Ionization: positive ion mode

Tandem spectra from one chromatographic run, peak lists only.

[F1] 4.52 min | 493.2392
# Product m/z	int [%]
125.0936	10
139.1143	8
149.0986	9
155.0901	8
177.1086	6
194.0704	5
217.1621	7
245.1399	12
249.1131	12
249.1421	11
269.1512	7
324.1523	7
415.1529	6
415.2228	5
455.2732	6
461.3089	7
475.2668	6
475.3027	6
490.2460	6
491.2329	12
491.2846	33
493.2408	100

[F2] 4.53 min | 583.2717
# Product m/z	int [%]
89.0572	5
125.0948	13
157.0859	6
167.1098	5
173.1280	7
187.0975	9
191.1460	5
193.1216	7
211.0951	9
215.1305	7
227.1323	5
273.1678	5
395.1659	7
407.2433	6
439.2464	8
529.2776	6
561.8156	5
571.3314	5
580.3591	9
581.3209	18
581.3660	18
583.2720	100

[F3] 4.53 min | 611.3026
# Product m/z	int [%]
81.0672	6
133.0837	8
139.1096	5
171.1033	5
173.0966	5
183.0990	5
215.1253	5
217.1121	6
221.1404	5
225.0725	7
273.1452	6
275.1959	5
337.2342	6
423.1949	10
508.2937	5
591.3766	5
597.2941	6
600.3599	6
608.3134	7
609.3097	15
609.3376	17
611.3007	100

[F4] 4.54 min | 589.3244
# Product m/z	int [%]
135.0785	41
137.0592	45
167.0674	30
171.1011	36
215.1264	100
216.1379	32
227.1300	68
245.1367	39
363.1638	37
373.2334	30
387.2393	59
415.2235	32
429.2087	56
431.2244	39
554.3193	35
561.8469	32
569.3234	33
571.3173	48
586.3202	52
586.3633	34
587.3064	42
587.3436	79

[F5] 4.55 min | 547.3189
# Product m/z	int [%]
89.0584	47
91.0529	19
125.0939	35
133.0825	27
163.0646	21
177.1126	40
189.1074	20
215.1267	100
216.1246	19
229.1566	19
274.1424	19
321.1829	19
339.1874	19
391.2313	29
409.2441	19
453.7617	27
527.2838	21
529.3185	27
544.2952	26
544.3386	19
544.7751	44
545.2789	84

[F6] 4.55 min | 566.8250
# Product m/z	int [%]
89.0567	33
107.0870	17
109.0648	25
125.0968	28
151.0769	17
171.1031	19
189.1144	17
197.1208	23
215.1288	100
216.1278	17
245.1404	16
303.1785	16
465.2615	19
549.3128	19
549.8082	20
551.3235	19
556.3219	16
558.3072	16
563.3534	49
564.2999	20
564.3632	37
565.2945	50

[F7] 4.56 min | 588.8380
# Product m/z	int [%]
89.0579	11
121.0747	16
125.0948	17
133.0820	15
171.1007	21
201.1487	9
215.1285	100
216.1305	11
227.1292	9
245.1386	13
259.1558	11
385.2141	11
555.2883	13
571.2734	12
571.3132	12
571.8146	11
573.3812	9
585.3146	15
585.3478	11
586.0538	10
586.3691	14
587.2744	14

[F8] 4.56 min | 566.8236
# Product m/z	int [%]
89.0585	17
125.0930	14
166.0622	13
171.1010	19
197.1182	14
215.1262	100
259.1545	13
281.1428	9
347.2073	10
351.1782	12
355.2430	10
383.2062	10
435.2386	9
463.7789	9
472.2737	10
549.3152	9
563.3121	13
563.3621	22
564.2908	17
564.3419	22
565.2518	12
565.2999	36

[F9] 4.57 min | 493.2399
# Product m/z	int [%]
110.0418	2
159.1133	3
197.0744	3
199.1340	3
227.1347	2
249.1137	3
275.1957	3
406.2610	2
429.2798	3
448.1988	2
455.2758	4
457.2589	4
459.3182	4
472.1952	2
473.2886	4
475.3003	4
483.2657	2
490.2852	2
491.0121	3
491.2022	3
491.2614	12
493.2407	100

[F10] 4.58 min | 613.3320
# Product m/z	int [%]
89.0580	8
121.0743	12
133.0842	6
171.1005	5
177.1096	6
189.1133	5
215.1290	67
216.1307	9
229.1408	5
259.1637	6
303.1731	6
347.2059	5
385.1890	5
507.8007	5
508.7916	6
593.3754	5
602.8398	5
610.3152	19
610.8454	11
611.2468	8
611.3146	36
613.3294	100

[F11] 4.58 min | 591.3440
# Product m/z	int [%]
89.0566	17
97.0993	15
121.0751	35
125.0926	28
171.1021	36
189.0437	13
189.1109	16
197.1126	14
215.1288	100
216.1320	23
227.1293	28
259.1558	15
303.1814	17
391.2426	12
403.2515	14
433.2435	14
473.2560	13
497.8004	14
570.3356	16
573.3266	16
588.3110	53
589.3379	61

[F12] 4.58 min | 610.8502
# Product m/z	int [%]
89.0578	7
121.0745	8
125.0970	11
171.1029	8
189.1102	9
197.1201	6
199.1349	8
215.1278	100
216.1338	7
217.1331	10
259.1538	11
303.1793	8
590.3450	10
593.3295	12
593.8393	10
595.3073	6
607.3032	8
607.3496	10
608.3124	11
609.3126	19
609.3418	21
610.8416	16

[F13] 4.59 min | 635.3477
# Product m/z	int [%]
89.0556	7
125.0935	6
133.0846	7
171.0987	6
177.1122	4
189.1113	6
193.1213	4
215.1277	57
216.1271	5
227.1273	5
245.1355	3
367.7034	4
435.2556	4
530.3031	4
540.3050	4
615.3450	11
615.8470	5
631.8649	4
632.3402	14
632.8453	18
633.3618	21
635.3424	100

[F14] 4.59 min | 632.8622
# Product m/z	int [%]
89.0583	14
125.0923	14
133.0838	16
135.0757	7
171.1010	8
187.1141	8
197.1149	8
199.1309	14
215.1279	100
216.1327	12
265.1331	8
281.1820	7
415.2372	8
518.2930	7
595.2889	8
613.2977	7
613.3577	8
616.3462	8
617.3536	7
629.3564	12
630.3511	15
632.8621	23

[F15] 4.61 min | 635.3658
# Product m/z	int [%]
101.0601	16
121.0743	20
133.0849	22
159.0775	15
171.0972	23
199.1301	21
215.1275	100
223.1327	16
227.1282	14
259.1534	18
303.1764	15
387.2385	16
397.2202	14
409.2234	15
531.3062	15
541.8198	19
553.3026	16
597.3561	14
615.3531	14
632.3342	35
632.8680	20
633.3537	94

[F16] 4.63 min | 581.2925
# Product m/z	int [%]
83.0450	4
111.0820	5
123.0414	5
125.0977	7
127.0744	6
133.0842	5
185.1306	4
209.0847	5
215.1289	11
215.1956	4
227.1375	4
321.2449	4
393.1872	4
395.2045	4
561.3303	6
561.3701	5
562.3538	4
563.3427	4
578.3022	5
578.3441	12
579.3520	35
581.2958	100

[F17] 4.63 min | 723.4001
# Product m/z	int [%]
133.0817	12
177.1080	11
184.0770	19
215.1286	94
216.1306	40
259.1513	15
396.2358	12
399.2091	16
410.1971	11
443.2246	11
463.2577	11
543.2780	11
567.3118	11
624.3054	12
685.3503	12
703.3971	12
720.4041	22
720.4538	22
720.9219	44
721.4171	72
721.8683	14
723.3903	100

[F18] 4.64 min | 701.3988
# Product m/z	int [%]
87.0441	20
89.0547	40
125.1017	24
133.0841	30
149.0611	15
184.0765	26
189.1147	17
191.0867	20
199.1333	26
213.1539	16
215.1288	100
221.1169	21
240.1416	18
259.1578	20
283.1227	15
303.1793	17
567.3273	17
606.3519	18
698.3918	34
698.9175	32
698.9570	20
699.3571	66

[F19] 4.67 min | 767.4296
# Product m/z	int [%]
171.1383	34
184.0716	23
209.1175	18
215.1290	42
253.1459	25
261.1033	21
267.1617	18
301.1010	20
345.1649	26
369.2349	20
407.1988	20
547.3161	18
747.4338	19
749.3953	26
763.4505	19
764.4227	51
764.4830	27
764.9097	22
764.9583	22
765.3660	24
765.4399	76
767.4222	100

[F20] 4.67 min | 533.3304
# Product m/z	int [%]
125.0947	38
129.0877	15
175.0973	13
184.0721	19
217.1452	13
227.1279	32
231.1226	12
245.1384	34
345.2198	18
355.2133	42
356.2113	11
359.2464	48
369.2283	17
373.2233	90
387.2359	39
497.3133	26
498.3152	11
515.3221	100
516.3260	21
518.3273	37
531.2902	26
531.3333	11

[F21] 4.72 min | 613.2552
# Product m/z	int [%]
97.0971	16
165.1079	19
199.1312	23
215.1315	15
227.0613	23
227.1282	24
231.0562	15
245.0688	18
307.1595	13
315.1802	14
339.1811	13
409.2104	16
425.1472	20
495.2463	14
539.2761	30
581.3187	15
597.3397	14
610.2932	50
611.2772	20
611.3404	87
611.4030	14
613.2536	100

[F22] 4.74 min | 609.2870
# Product m/z	int [%]
125.0941	3
143.1004	2
176.0704	2
181.0906	2
199.1312	2
209.0766	5
227.0599	3
227.1270	4
351.1876	3
411.2143	2
415.2328	3
421.1866	5
422.1823	2
423.1959	8
424.2002	2
435.2015	4
465.2441	2
605.6659	2
606.3015	4
606.4073	2
607.3129	9
609.2884	100

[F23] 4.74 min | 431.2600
# Product m/z	int [%]
94.0689	3
99.0782	2
121.0991	2
133.0643	4
142.0955	3
171.1366	4
177.0540	2
177.1214	3
189.1192	2
191.0810	2
201.0801	3
226.1137	2
228.1531	2
235.1259	3
245.1372	3
257.1583	2
297.1367	4
317.2199	3
395.2520	2
413.2155	3
429.2216	6
431.2621	100

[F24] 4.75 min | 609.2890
# Product m/z	int [%]
125.0948	5
139.1106	2
179.1063	3
184.0744	3
187.1292	2
197.0801	2
215.1237	3
227.1310	4
251.1252	2
253.1426	2
369.2443	2
421.1806	4
422.1920	2
423.2065	3
535.3436	2
553.3315	3
605.8348	3
606.2657	3
606.3461	6
607.3046	9
607.3434	9
609.2905	100

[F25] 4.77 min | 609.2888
# Product m/z	int [%]
123.0770	5
135.0790	6
149.0978	8
150.0990	5
171.1017	6
183.0978	7
199.1409	6
227.1180	8
228.1347	5
306.1741	8
355.2217	5
359.2282	5
422.1839	8
577.3216	7
578.0546	5
588.3406	14
589.2950	6
605.3307	5
606.3275	8
607.3029	16
607.3530	18
609.2842	100

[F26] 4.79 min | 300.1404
# Product m/z	int [%]
97.0956	49
99.0811	41
108.8977	40
114.0315	36
134.1229	63
139.1147	36
153.0206	72
167.1116	33
171.0959	45
175.0801	53
175.1420	36
195.0327	99
199.0619	40
206.1512	37
227.0587	77
239.0943	44
242.1504	35
245.0697	100
247.0708	37
248.2188	41
249.0670	49
300.1378	96

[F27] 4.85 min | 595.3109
# Product m/z	int [%]
113.0566	6
121.0960	6
133.0844	7
163.0704	5
175.1147	5
199.1316	7
209.0730	12
213.1475	7
215.1266	11
227.1308	6
239.1638	5
405.2020	5
407.2010	6
409.2248	10
439.2049	6
574.3408	7
575.3465	7
591.8524	7
592.3592	5
593.3182	17
593.3589	15
595.3039	100

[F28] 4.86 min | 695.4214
# Product m/z	int [%]
149.1309	7
153.0909	7
184.0716	13
201.1145	9
215.1329	9
249.1499	7
335.2297	8
351.2184	7
648.3656	7
657.3608	8
678.3866	7
691.3582	10
691.8784	7
691.9161	7
692.3646	17
692.4081	34
692.4709	9
692.9024	18
693.3201	17
693.3884	50
693.8870	25
695.4216	100

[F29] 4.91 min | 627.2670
# Product m/z	int [%]
125.0934	7
153.0876	7
199.1340	11
213.1129	7
215.1285	7
227.0592	11
227.1250	10
245.0717	13
267.1554	7
435.2027	9
439.1628	12
441.2490	9
453.1835	12
453.2256	8
623.0283	12
623.3067	29
623.8188	7
624.0305	45
624.3089	100
625.0275	15
625.3112	42
627.2755	43

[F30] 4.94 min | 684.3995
# Product m/z	int [%]
121.1012	10
157.0895	9
197.1273	11
215.1279	12
227.1276	11
301.0951	9
311.6881	9
321.2449	12
373.1928	12
480.2738	9
525.2972	10
585.3337	9
629.3241	9
645.3802	9
647.3991	9
655.3911	9
681.3461	66
681.8813	18
681.9252	21
682.3513	30
682.3776	29
684.3972	100

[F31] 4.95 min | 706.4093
# Product m/z	int [%]
81.0656	11
151.1141	10
155.1050	12
181.1589	12
199.1324	24
215.1283	28
239.1678	15
240.1634	10
251.1313	10
257.1399	10
261.1077	13
395.1919	12
424.1919	11
533.3094	10
607.3365	10
703.2538	10
703.3796	16
703.4319	25
703.8828	10
704.3743	15
704.4229	19
706.4136	100

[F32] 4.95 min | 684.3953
# Product m/z	int [%]
133.0877	16
133.1026	12
135.0771	15
199.1342	19
215.1241	33
227.1303	13
239.1629	21
269.0848	15
321.2410	16
439.2746	13
493.2525	13
517.2755	12
527.3290	13
660.3677	14
667.3797	12
672.4302	15
676.6659	12
681.3514	85
681.4061	23
682.3707	40
682.4781	12
684.3981	100

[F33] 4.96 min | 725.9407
# Product m/z	int [%]
125.0929	45
145.1044	47
151.1129	34
153.0885	48
184.0737	42
199.1312	35
203.1356	37
215.1268	77
227.1271	36
277.2122	39
283.1562	45
411.2322	37
451.2285	42
675.4230	34
722.4083	35
722.9141	34
723.3358	48
723.3893	66
723.4268	63
724.3759	65
724.4127	100
725.9340	38

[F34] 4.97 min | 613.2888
# Product m/z	int [%]
160.1181	7
179.1068	7
215.0621	7
227.0612	14
227.1273	24
229.0644	8
245.0701	35
263.0823	8
269.1356	7
301.0932	8
327.1906	7
425.1778	43
426.1867	16
453.1819	21
537.2648	7
595.3126	8
609.8746	7
610.3161	15
610.3622	9
610.8358	14
611.3003	52
613.2907	100

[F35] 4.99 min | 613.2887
# Product m/z	int [%]
155.1036	9
171.0960	17
175.0975	10
199.0629	10
215.1297	10
227.1281	23
228.1288	9
245.0678	10
263.0846	9
275.1976	8
283.0834	17
387.2359	8
415.2323	13
425.1849	41
579.3124	12
595.3351	12
597.3212	9
609.3250	8
610.3311	29
611.3011	55
611.3439	31
613.2942	100

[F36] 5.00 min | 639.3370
# Product m/z	int [%]
89.0613	8
145.0826	7
155.1091	7
171.1042	8
184.0742	6
215.1341	9
216.1361	8
233.1374	7
251.1236	7
263.1287	7
265.1727	6
267.1645	8
327.2086	6
422.7245	6
437.2052	9
439.2173	6
618.3615	8
623.4018	7
636.3654	6
637.3195	30
637.4084	7
639.3366	100

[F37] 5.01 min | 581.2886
# Product m/z	int [%]
135.0820	7
149.1006	6
161.0639	6
171.0996	17
181.1207	8
199.1312	7
209.1497	8
215.1289	7
233.1507	8
271.1208	7
302.1746	6
312.1330	6
363.2173	9
380.2558	6
393.1970	9
407.2028	11
518.2955	9
565.3168	9
578.3545	11
579.3132	39
579.3535	22
581.2963	100

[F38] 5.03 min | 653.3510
# Product m/z	int [%]
89.0578	21
133.0823	15
149.1050	11
171.1017	9
177.1310	12
184.0748	13
199.1323	9
215.1268	10
241.1429	11
281.1678	9
333.2027	9
465.2489	18
467.2240	11
473.2840	10
541.3061	10
591.3241	11
619.3755	11
637.3427	10
650.3488	14
651.3249	36
651.3694	49
653.3523	100

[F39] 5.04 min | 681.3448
# Product m/z	int [%]
125.0916	4
149.0953	5
160.1137	4
185.1333	4
187.1112	4
215.1253	5
227.1289	7
245.0689	4
257.1870	4
267.1195	5
287.1601	3
337.2386	4
360.2185	3
437.2294	4
493.2376	11
678.3961	17
678.8602	3
678.9001	8
679.3427	10
679.4014	13
679.4629	5
681.3436	100

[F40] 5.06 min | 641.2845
# Product m/z	int [%]
125.0981	4
133.0853	4
171.0989	5
209.0488	6
227.0596	15
227.1263	24
228.1314	6
229.1304	4
245.0681	17
263.0781	6
283.0901	4
301.0939	5
453.1795	27
454.1779	10
455.2186	4
471.1877	11
623.3771	4
638.3068	5
638.3421	7
639.3167	10
639.3824	7
641.2836	100

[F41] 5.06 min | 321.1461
# Product m/z	int [%]
83.0834	14
125.0955	46
144.1107	16
146.0572	15
151.0796	10
153.0208	13
161.0554	17
171.0370	19
171.1002	12
172.1050	10
176.0824	13
177.0898	12
209.0471	37
227.0203	12
227.0600	60
228.0605	13
231.0545	11
243.0998	14
245.0708	100
263.0799	61
302.0945	12
321.1430	44

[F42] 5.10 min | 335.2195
# Product m/z	int [%]
113.1027	10
115.1200	6
121.0983	5
123.1172	6
133.0977	8
135.1167	6
146.0537	5
149.0938	5
151.0965	5
161.0820	8
163.0984	6
189.1277	5
193.1605	5
213.0753	5
245.0659	6
276.1221	5
285.0969	5
294.2304	8
314.1689	5
315.1580	5
333.2021	8
335.2160	100

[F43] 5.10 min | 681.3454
# Product m/z	int [%]
147.1145	4
163.1110	4
189.1172	5
199.0609	4
215.1308	11
249.1834	5
267.1211	5
283.1549	4
410.2471	5
437.2104	4
493.2363	11
577.8431	4
671.3278	4
678.3215	5
678.3916	12
678.8982	6
679.2629	4
679.3296	16
679.3614	14
679.4017	18
679.4608	38
681.3406	100

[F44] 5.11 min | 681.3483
# Product m/z	int [%]
89.0570	8
107.0834	7
139.0976	6
139.1164	9
184.0743	7
215.1312	18
245.1344	7
246.1561	6
259.0968	8
317.0900	8
414.2360	7
437.2156	15
438.2143	6
493.2356	16
621.3766	7
667.2877	7
678.3143	7
678.4023	28
678.8935	9
679.3218	22
679.4615	82
681.3458	100

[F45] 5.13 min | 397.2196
# Product m/z	int [%]
83.0462	5
127.0532	6
135.1122	6
141.1054	8
159.0706	7
161.1265	6
180.1083	8
195.1043	6
209.1186	6
213.0963	8
215.1306	7
217.1224	7
217.1896	8
222.1647	7
248.1236	6
271.1211	8
333.2068	6
379.2549	14
379.2834	11
381.2627	6
395.2250	10
397.2188	100

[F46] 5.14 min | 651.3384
# Product m/z	int [%]
89.0569	22
133.0842	22
171.0972	18
184.0766	16
191.0998	15
199.1390	19
215.1318	54
241.1471	21
265.1657	16
277.0940	18
309.1488	17
335.2101	20
351.2104	16
479.2652	19
537.2892	18
631.3252	26
631.3819	19
634.3532	22
648.3528	28
648.4239	20
649.3605	59
651.3297	100

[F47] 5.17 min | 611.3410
# Product m/z	int [%]
121.0750	4
133.0840	6
134.0899	3
183.0961	4
199.1316	6
227.1289	6
239.1683	3
321.2448	6
415.2376	4
423.2293	4
427.2307	4
428.3614	5
451.2308	6
579.3076	4
593.3560	4
594.3441	3
594.3753	5
597.3284	6
608.3171	5
609.2168	4
609.3320	20
611.3389	100

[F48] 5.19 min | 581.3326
# Product m/z	int [%]
89.0593	18
101.0573	9
143.0802	10
183.1390	19
189.0412	11
199.1294	16
233.1513	10
235.1748	9
305.1746	10
307.1963	9
323.1935	10
325.1940	10
363.2120	9
377.2108	10
395.2369	10
398.2845	15
400.3123	10
463.2673	10
561.3347	14
578.3314	26
579.3312	63
581.3244	100

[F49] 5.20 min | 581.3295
# Product m/z	int [%]
125.0954	21
163.1165	14
177.1147	16
189.1196	15
199.1342	14
215.1389	14
227.1290	21
283.1540	12
337.2008	19
374.2307	14
375.2116	14
393.2302	24
398.2972	14
416.3149	20
453.2142	12
561.3344	13
578.3405	24
578.3818	17
578.8430	12
579.2720	15
579.3238	56
581.3289	100

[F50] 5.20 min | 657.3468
# Product m/z	int [%]
125.0942	38
133.0839	25
143.1101	18
151.1125	19
161.0957	23
191.1062	17
227.1302	100
245.1386	51
291.1877	20
293.2148	18
323.1929	19
397.2260	41
451.3111	20
469.2453	58
470.2480	18
639.3445	33
642.3943	22
653.8770	18
654.3751	53
654.8570	20
655.3598	65
655.4194	31

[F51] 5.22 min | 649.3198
# Product m/z	int [%]
119.0955	5
133.0854	7
149.0974	7
177.1096	6
189.1081	8
215.1266	10
228.1325	5
245.1402	6
249.1074	5
333.1798	4
335.2249	5
337.1036	5
461.2072	7
461.2869	6
611.2667	5
633.3907	5
646.3630	5
646.4200	6
647.3342	8
647.3661	8
647.4061	8
649.3212	100

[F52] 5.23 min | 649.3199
# Product m/z	int [%]
89.0569	4
133.0837	5
165.1329	3
199.1385	4
209.0762	4
215.1248	5
227.1291	3
239.1610	4
249.1132	6
367.2003	3
423.1985	4
461.2146	5
475.2296	4
611.3456	4
632.3832	3
633.3693	3
635.4120	4
645.4188	7
645.8492	4
646.3813	10
647.3445	13
649.3199	100

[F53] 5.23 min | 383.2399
# Product m/z	int [%]
93.0728	6
96.0838	5
127.1077	5
153.1184	10
160.0705	5
167.0839	5
191.1467	6
199.1337	8
223.1153	5
230.1465	10
265.1811	8
268.1357	5
269.0602	7
273.1120	6
278.1497	6
304.2304	5
323.2525	5
331.2172	6
333.1734	5
355.1882	5
381.2230	14
383.2378	100

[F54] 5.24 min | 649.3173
# Product m/z	int [%]
119.0853	10
175.1098	12
191.1050	11
203.1817	9
207.1726	8
223.1332	8
247.1686	8
293.2071	8
301.1699	9
321.2332	9
333.2044	7
435.2558	11
475.2237	10
629.3917	8
632.3757	9
646.3496	11
646.4200	14
646.8338	8
647.3217	8
647.3657	14
647.4407	13
649.3207	100

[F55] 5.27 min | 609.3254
# Product m/z	int [%]
91.0492	6
95.0829	8
125.0954	8
143.1052	7
161.1327	6
163.1494	6
199.1311	12
303.1028	6
387.1933	6
398.8145	7
401.2212	9
421.2173	9
422.2220	10
427.3729	8
446.3787	6
507.5238	8
606.3422	6
606.3779	7
606.8316	7
607.3127	19
607.3499	32
609.3276	100

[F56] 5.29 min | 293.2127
# Product m/z	int [%]
85.0632	8
95.0510	15
95.0833	8
107.0673	9
108.0529	7
121.0675	8
135.0765	8
135.1178	8
151.1173	8
159.1166	7
163.1171	8
167.0984	8
175.1470	11
179.0011	9
227.1268	8
235.1713	17
242.0866	13
265.0658	10
277.2189	10
281.1721	11
291.1998	13
293.2087	100

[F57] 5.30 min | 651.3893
# Product m/z	int [%]
153.0901	8
163.0785	8
169.1196	9
187.0756	7
286.1390	7
293.1734	7
323.2545	10
335.2155	14
337.2311	8
339.2535	19
373.2271	8
431.2988	8
463.2819	8
595.3617	11
648.3019	13
648.3645	12
648.4114	10
648.8795	9
649.3246	30
649.3676	31
649.4291	15
651.3872	100

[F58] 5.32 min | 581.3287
# Product m/z	int [%]
123.0791	9
125.0956	9
141.0908	5
167.0676	6
167.1031	5
267.1577	5
277.1586	6
277.2228	5
285.0247	6
294.2184	6
351.2488	6
371.2400	11
409.2129	6
421.2620	5
422.2221	6
455.2127	6
465.2504	8
518.2608	5
565.2947	6
578.3549	9
579.3415	38
581.3286	100

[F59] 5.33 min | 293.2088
# Product m/z	int [%]
83.0840	7
129.9769	7
135.0794	6
157.0998	6
159.1145	7
165.0896	4
179.0385	5
181.0770	6
194.1134	6
200.0673	5
203.1216	7
213.1845	5
250.9569	6
255.0915	4
257.1932	6
275.1919	12
276.1391	6
277.2125	12
278.1721	7
283.1353	6
291.1970	5
293.2106	100

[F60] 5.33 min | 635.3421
# Product m/z	int [%]
99.0407	5
135.1160	7
159.1184	6
184.0735	5
191.1086	5
194.1239	5
229.1448	4
249.1123	8
303.1668	5
307.1644	4
321.2009	4
429.2808	4
447.2346	11
481.2721	5
554.7662	4
615.3840	5
617.3684	5
632.3519	9
632.4345	7
632.8549	7
633.3651	18
635.3392	100

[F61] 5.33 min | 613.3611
# Product m/z	int [%]
126.0982	22
137.1356	19
163.1143	21
227.1264	40
239.1674	21
245.1405	23
293.2016	18
325.2718	24
369.2311	26
387.2373	74
388.2425	34
425.2573	67
453.2527	67
454.2532	21
595.3498	70
596.3516	34
610.3345	66
610.4890	23
611.3001	47
611.3513	100
611.8585	17
613.3600	74

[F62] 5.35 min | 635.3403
# Product m/z	int [%]
125.0582	8
133.0916	9
139.1128	7
155.1065	7
173.1309	7
177.1137	8
217.1549	8
227.1258	9
249.0989	8
323.2630	9
336.2239	6
379.2433	6
409.2152	7
415.2500	9
447.2434	8
599.3522	9
631.8680	10
632.3228	7
632.8655	18
633.3574	32
633.4452	8
635.3420	100

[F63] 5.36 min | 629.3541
# Product m/z	int [%]
125.0952	23
133.0863	35
183.1403	20
227.1293	100
228.1268	29
253.1394	26
338.2427	20
397.2268	29
423.2415	47
441.2509	43
501.2726	23
593.3246	26
593.3546	22
609.3137	20
611.3483	27
612.3433	21
613.3525	21
626.3630	43
626.8682	21
627.3652	49
627.4821	23
629.3515	46
